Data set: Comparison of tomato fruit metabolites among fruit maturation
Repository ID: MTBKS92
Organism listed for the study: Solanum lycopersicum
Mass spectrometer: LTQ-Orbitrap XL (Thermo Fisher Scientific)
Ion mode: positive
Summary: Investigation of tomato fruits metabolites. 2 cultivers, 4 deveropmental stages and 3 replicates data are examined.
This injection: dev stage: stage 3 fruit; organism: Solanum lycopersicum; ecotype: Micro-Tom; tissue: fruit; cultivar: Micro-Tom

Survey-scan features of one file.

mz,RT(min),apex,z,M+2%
548.234,13.10,1.7e5,1,-
248.113,13.10,9.0e4,-,-
540.229,13.10,4.4e4,-,-
462.233,13.10,4.1e4,-,-
387.128,13.13,1.0e5,1,-
369.118,13.13,9.1e4,1,-
147.044,13.13,8.1e4,-,-
207.065,13.13,8.0e4,-,-
166.086,13.13,7.3e4,-,-
513.197,13.13,4.2e4,-,-
357.118,13.13,3.8e4,-,-
264.147,13.22,5.7e4,2,-
336.202,13.22,4.4e4,-,-
346.186,13.22,4.1e4,-,-
352.160,13.25,2.2e5,1,-
452.249,13.25,1.2e5,1,-
337.187,13.28,1.2e5,1,-
290.196,13.28,5.8e4,-,-
207.102,13.28,4.5e4,-,-
404.191,13.28,4.2e4,-,-
235.185,13.28,4.0e4,-,-
652.281,13.34,1.2e5,1,-
374.145,13.34,4.2e4,-,-
327.327,13.34,3.6e4,-,-
475.211,13.37,5.4e4,-,-
654.297,13.37,4.7e4,-,-
161.044,13.37,4.6e4,-,-
693.235,13.37,4.1e4,-,-
198.097,13.40,1.9e5,1,6
611.161,13.40,8.4e4,1,-
432.280,13.40,4.7e4,-,-
325.113,13.40,3.6e4,-,-
204.087,13.43,1.3e5,-,-
742.212,13.49,1.7e5,1,-
198.850,13.49,3.5e4,-,-
492.207,13.55,1.2e5,1,-
198.097,13.61,1.6e5,1,-
238.071,13.61,8.8e4,-,-
476.285,13.61,3.9e4,1,-
130.526,13.61,3.9e4,-,-
434.202,13.64,6.4e4,-,-
628.245,13.64,5.8e4,1,-
280.995,13.64,3.9e4,-,-
352.160,13.67,1.2e5,1,-
364.197,13.67,8.1e4,1,-
143.034,13.70,1.0e5,-,-
258.170,13.73,2.6e5,1,-
240.159,13.73,1.4e5,1,-
582.276,13.73,1.1e5,1,-
235.176,13.73,4.2e4,-,-
465.280,13.73,3.8e4,-,-
459.216,13.80,6.2e4,-,-
626.213,13.80,4.0e4,-,-
232.191,13.83,2.5e5,1,-
337.092,13.83,7.3e4,-,-
406.134,13.83,6.2e4,-,-
401.180,13.83,5.2e4,-,-
437.202,13.86,2.1e5,1,-
419.191,13.86,1.9e5,1,-
153.127,13.86,1.5e5,-,-
490.192,13.86,1.1e5,1,-
454.228,13.86,7.2e4,-,-
384.223,13.86,4.7e4,-,-
476.191,13.89,4.6e4,-,-
524.234,13.89,3.7e4,-,-
614.208,13.92,8.3e4,1,-
546.254,13.95,6.6e4,-,-
249.060,13.95,5.7e4,-,-
231.050,13.95,4.8e4,-,-
167.013,13.95,4.8e4,-,-
1020.319,13.99,4.0e4,1,-
387.128,14.02,1.3e5,1,-
207.065,14.02,7.7e4,-,-
272.270,14.02,7.3e4,1,-
369.118,14.02,3.7e4,-,-
377.041,14.05,3.2e5,-,-
198.097,14.05,1.6e5,-,-
198.851,14.05,3.8e4,-,-
474.176,14.11,1.5e5,1,-
742.212,14.11,5.6e4,1,-
161.044,14.11,4.1e4,-,-
652.281,14.14,8.0e4,1,-
353.166,14.14,4.3e4,2,-
351.203,14.20,3.5e4,-,-
700.281,14.26,8.8e4,1,-
540.229,14.26,4.9e4,-,-
135.117,14.29,2.2e5,1,-
333.191,14.29,1.7e5,1,-
153.127,14.29,1.5e5,1,-
315.180,14.29,9.5e4,1,-
350.217,14.29,9.1e4,1,-
107.086,14.29,4.7e4,-,-
378.249,14.29,4.5e4,-,-
615.241,14.32,8.2e4,1,-
387.201,14.32,6.0e4,-,-
297.170,14.32,4.2e4,-,-
198.846,14.32,4.2e4,-,-
394.243,14.36,4.9e4,-,-
194.081,14.39,3.0e5,-,-
243.123,14.39,2.9e5,1,-
225.112,14.39,1.2e5,-,-
204.087,14.39,1.1e5,-,-
366.212,14.39,8.8e4,1,-
556.204,14.39,6.8e4,-,-
207.102,14.39,6.3e4,-,-
187.133,14.39,5.3e4,-,-
369.118,14.39,5.0e4,-,-
502.228,14.39,4.6e4,-,-
304.175,14.39,4.4e4,-,-
335.184,14.39,4.3e4,-,-
405.175,14.39,3.7e4,-,-
444.244,14.42,9.2e4,1,13
582.276,14.42,6.8e4,1,-
778.276,14.42,6.1e4,1,-
669.361,14.42,5.8e4,-,-
761.250,14.45,3.0e5,1,8
384.223,14.48,4.8e4,-,-
605.238,14.48,3.9e4,1,-
682.255,14.51,3.6e4,-,-
254.102,14.57,1.2e5,-,-
556.239,14.57,6.4e4,1,-
359.149,14.57,3.6e4,-,-
476.306,14.60,6.2e4,-,-
490.228,14.63,1.4e5,1,-
364.197,14.63,1.3e5,1,-
629.257,14.63,9.0e4,1,-
430.255,14.63,8.8e4,1,-
1020.319,14.63,8.4e4,1,-
473.202,14.63,7.6e4,1,-
702.297,14.63,5.7e4,1,-
404.228,14.63,4.5e4,-,-
455.191,14.63,4.4e4,-,-
225.149,14.63,4.2e4,-,-
179.183,14.66,5.7e4,2,-
644.219,14.66,4.6e4,-,-
742.212,14.69,1.3e5,1,-
479.202,14.69,6.6e4,-,-
643.272,14.69,5.6e4,-,-
864.483,14.72,6.9e4,1,-
470.159,14.72,6.5e4,-,-
473.213,14.72,5.3e4,-,-
259.083,14.72,3.8e4,-,-
302.233,14.75,5.2e4,-,-
198.097,14.78,1.3e5,-,-
236.092,14.78,6.9e4,-,-
700.281,14.81,9.8e4,1,-
146.081,14.84,4.4e4,-,-
180.087,14.87,2.6e5,1,-
198.097,14.87,2.5e5,-,-
204.123,14.87,4.5e4,-,-
1146.754,14.87,4.3e4,-,-
246.134,14.87,3.6e4,-,-
232.154,14.87,3.5e4,-,-
482.259,14.93,1.6e5,1,-
354.176,14.93,1.2e5,1,-
304.121,14.93,4.9e4,-,-
540.016,14.93,4.1e4,-,-
135.117,14.93,3.8e4,-,-
447.222,14.96,9.2e4,1,-
465.233,14.96,7.5e4,-,-
539.766,14.96,5.5e4,2,-
510.218,15.02,6.3e4,-,-
306.191,15.02,5.2e4,-,-
300.123,15.02,3.9e4,-,-
462.176,15.06,1.6e5,1,-
657.251,15.06,4.9e4,-,-
282.112,15.09,8.1e4,-,-
598.270,15.09,7.6e4,1,-
294.133,15.09,4.6e4,-,-
700.281,15.12,4.3e4,1,-
465.280,15.15,7.2e4,1,-
249.148,15.15,4.6e4,-,-
459.216,15.15,4.3e4,-,-
773.213,15.18,4.0e4,-,-
207.138,15.22,1.5e5,1,-
527.121,15.22,8.6e4,-,-
495.184,15.22,8.0e4,1,-
518.259,15.22,6.6e4,-,-
962.423,15.22,6.4e4,1,-
249.060,15.22,5.9e4,-,-
224.055,15.22,4.9e4,-,-
401.217,15.22,4.5e4,-,-
419.170,15.22,4.4e4,-,-
526.113,15.22,3.5e4,-,-
437.180,15.25,8.6e4,1,-
905.256,15.25,6.8e4,1,-
199.096,15.31,2.6e5,1,-
414.233,15.31,1.4e5,1,-
181.086,15.31,8.6e4,-,-
163.075,15.31,5.2e4,-,-
343.139,15.31,3.9e4,-,-
214.180,15.34,1.3e5,-,-
304.248,15.34,6.0e4,-,-
235.176,15.37,4.0e4,-,-
303.090,15.40,4.5e4,-,-
273.087,15.43,1.8e5,1,-
308.124,15.46,1.2e5,1,-
245.092,15.46,7.9e4,-,-
295.092,15.46,4.2e4,-,-
608.234,15.46,3.8e4,-,-
627.156,15.48,2.4e5,1,-
630.277,15.51,8.3e4,1,-
303.050,15.51,7.0e4,-,-
435.128,15.51,5.0e4,1,-
443.185,15.51,4.6e4,-,-
448.747,15.51,3.9e4,2,-
730.292,15.57,7.3e4,1,-
760.303,15.57,5.9e4,-,-
482.260,15.57,4.5e4,-,-
153.127,15.57,3.7e4,-,-
163.133,15.59,8.7e4,-,-
455.191,15.63,6.0e4,1,-
414.233,15.66,1.2e5,1,-
320.186,15.66,7.3e4,1,-
520.333,15.66,5.7e4,-,-
311.001,15.66,5.3e4,-,-
834.407,15.66,4.5e4,-,-
338.196,15.66,4.5e4,-,-
255.159,15.66,3.9e4,-,-
422.202,15.66,3.7e4,-,-
167.107,15.69,4.4e4,-,-
364.197,15.71,9.0e4,1,-
598.271,15.71,7.7e4,1,-
449.165,15.71,4.4e4,-,-
533.259,15.74,2.5e5,1,-
371.206,15.74,7.7e4,-,-
466.192,15.74,4.7e4,-,-
399.140,15.77,8.6e4,1,-
122.027,15.83,1.7e5,-,-
153.018,15.83,1.2e5,-,-
423.212,15.83,1.0e5,-,-
495.233,15.89,3.8e4,-,-
464.249,15.89,3.7e4,-,-
235.175,15.92,3.9e4,-,-
424.217,15.95,1.4e5,1,-
248.113,15.95,1.1e5,-,-
642.276,15.95,5.8e4,-,-
452.249,15.95,4.3e4,-,-
111.044,15.95,3.5e4,-,-
540.244,15.98,1.0e5,1,-
245.138,15.98,9.9e4,1,-
261.171,15.98,7.8e4,-,-
231.106,15.98,5.6e4,-,-
523.217,15.98,5.0e4,-,-
219.102,15.98,5.0e4,-,-
458.275,15.98,3.8e4,-,-
679.187,16.01,2.0e5,1,-
492.186,16.01,1.2e5,1,-
319.139,16.04,7.0e4,-,-
312.123,16.04,6.5e4,-,-
198.840,16.04,4.1e4,-,-
231.050,16.04,3.7e4,-,-
434.202,16.07,1.0e5,1,-
348.274,16.07,4.8e4,-,-
201.112,16.07,4.6e4,-,-
745.304,16.07,3.5e4,-,-
451.117,16.10,1.8e5,1,-
413.217,16.10,1.2e5,1,-
380.191,16.10,9.0e4,1,-
430.243,16.10,6.5e4,1,-
233.154,16.10,4.4e4,-,-
1123.678,16.10,4.0e4,-,-
470.223,16.10,3.8e4,-,-
596.291,16.13,5.8e4,1,-
251.164,16.13,4.9e4,-,-
841.240,16.16,6.9e4,1,-
364.233,16.22,4.7e4,-,-
364.197,16.22,4.4e4,-,-
289.164,16.22,3.7e4,-,-
550.177,16.25,9.0e4,-,-
468.244,16.25,8.7e4,1,-
352.233,16.25,4.4e4,-,-
414.233,16.28,2.0e5,1,-
191.183,16.28,8.2e4,2,-
126.055,16.28,5.3e4,-,-
432.186,16.28,4.1e4,-,-
218.081,16.31,5.3e4,-,-
334.222,16.34,3.8e4,-,-
462.176,16.37,7.0e4,1,-
235.176,16.37,5.6e4,-,-
334.165,16.37,5.6e4,-,-
352.175,16.40,9.6e4,1,-
566.244,16.40,8.6e4,1,-
661.176,16.43,4.8e4,1,-
685.270,16.43,3.7e4,-,-
380.191,16.43,3.5e4,-,-
689.335,16.46,1.3e5,1,-
451.123,16.46,1.1e5,1,-
702.297,16.46,7.1e4,1,-
235.185,16.46,4.8e4,-,-
510.218,16.46,3.9e4,-,-
506.223,16.52,5.7e4,-,-
435.128,16.55,4.4e4,-,-
303.050,16.58,2.5e5,1,-
597.181,16.58,9.4e4,1,-
465.103,16.58,6.2e4,1,-
391.078,16.58,4.9e4,-,-
765.185,16.58,4.5e4,-,-
597.145,16.58,3.5e4,-,-
212.092,16.61,1.7e5,-,-
198.842,16.61,3.6e4,-,-
250.191,16.64,6.4e4,-,-
564.359,16.64,5.1e4,-,-
424.218,16.67,7.9e4,-,-
472.254,16.70,1.5e5,1,-
371.206,16.70,1.3e5,1,-
449.178,16.70,8.5e4,1,-
229.122,16.70,4.2e4,-,-
533.259,16.73,3.0e5,-,-
140.125,16.73,7.0e4,-,-
550.286,16.73,6.4e4,1,-
149.140,16.73,5.4e4,-,-
209.154,16.73,5.0e4,-,-
148.638,16.76,2.7e5,-,-
296.270,16.76,2.4e5,1,-
303.090,16.76,1.8e5,1,-
151.112,16.76,5.6e4,-,-
146.165,16.76,5.5e4,-,-
788.297,16.76,5.5e4,1,-
426.233,16.76,5.4e4,-,-
694.234,16.76,4.3e4,-,-
540.244,16.79,1.0e5,1,-
348.186,16.84,1.3e5,2,-
348.274,16.86,6.1e4,-,-
460.218,16.86,4.4e4,-,-
295.102,16.89,5.7e4,-,-
772.448,16.92,2.4e5,1,14
282.112,16.92,1.3e5,1,-
503.191,16.92,1.2e5,1,-
302.232,16.92,1.1e5,1,-
457.155,16.92,6.1e4,-,-
1228.596,16.92,4.8e4,1,-
602.244,16.92,4.0e4,-,-
679.187,16.95,7.7e4,1,-
304.248,16.98,3.1e5,1,-
287.055,16.98,2.4e5,1,-
449.108,16.98,8.5e4,-,-
426.197,16.98,4.6e4,-,-
552.301,17.02,5.9e4,-,-
1160.403,17.05,7.1e4,1,-
434.238,17.08,8.9e4,1,-
610.395,17.08,8.1e4,1,-
542.288,17.08,5.5e4,2,-
1066.543,17.08,3.6e4,-,-
592.384,17.08,3.5e4,-,-
272.186,17.11,4.9e4,-,-
533.283,17.11,3.5e4,-,-
491.239,17.14,4.4e4,-,-
468.163,17.14,4.0e4,-,-
435.128,17.17,6.7e4,-,-
316.118,17.17,6.7e4,-,-
235.175,17.17,3.6e4,-,-
641.171,17.20,1.1e5,1,-
597.181,17.20,8.8e4,1,-
443.218,17.20,4.4e4,-,-
503.249,17.23,5.1e4,-,-
858.267,17.26,3.7e4,-,-
600.265,17.29,9.0e4,1,-
315.134,17.29,4.6e4,-,-
413.217,17.32,7.6e4,-,-
233.154,17.32,3.8e4,-,-
249.060,17.35,1.3e5,-,-
383.170,17.35,1.0e5,1,-
419.191,17.35,8.1e4,-,-
521.129,17.35,6.1e4,-,-
231.050,17.35,4.5e4,-,-
153.127,17.35,4.3e4,-,-
401.180,17.38,2.2e5,1,-
700.208,17.38,2.0e5,1,-
135.117,17.38,1.1e5,-,-
286.285,17.38,5.1e4,-,-
302.232,17.38,4.3e4,-,-
365.159,17.38,3.8e4,-,-
570.254,17.44,5.4e4,-,-
568.239,17.47,1.2e5,1,-
608.385,17.53,3.9e4,-,-
1086.345,17.55,5.9e4,1,-
611.105,17.55,4.1e4,-,-
415.089,17.55,3.5e4,2,-
611.183,17.58,2.5e5,1,-
611.134,17.58,1.8e5,1,-
325.057,17.58,1.2e5,-,-
655.125,17.58,9.7e4,-,-
638.120,17.58,6.1e4,-,-
695.113,17.58,5.1e4,-,-
317.069,17.58,4.2e4,2,-
700.281,17.58,3.7e4,-,-
611.257,17.58,3.5e4,-,-
581.187,17.61,1.6e5,1,-
630.134,17.61,1.2e5,2,-
1209.351,17.61,8.9e4,1,-
611.218,17.61,4.7e4,-,-
1115.492,17.61,3.5e4,2,-
563.176,17.63,5.5e4,1,-
466.192,17.63,4.7e4,-,-
649.116,17.63,3.6e4,-,-
449.108,17.65,2.3e5,1,-
633.142,17.65,1.1e5,1,-
523.138,17.65,1.1e5,1,-
626.171,17.65,9.7e4,1,-
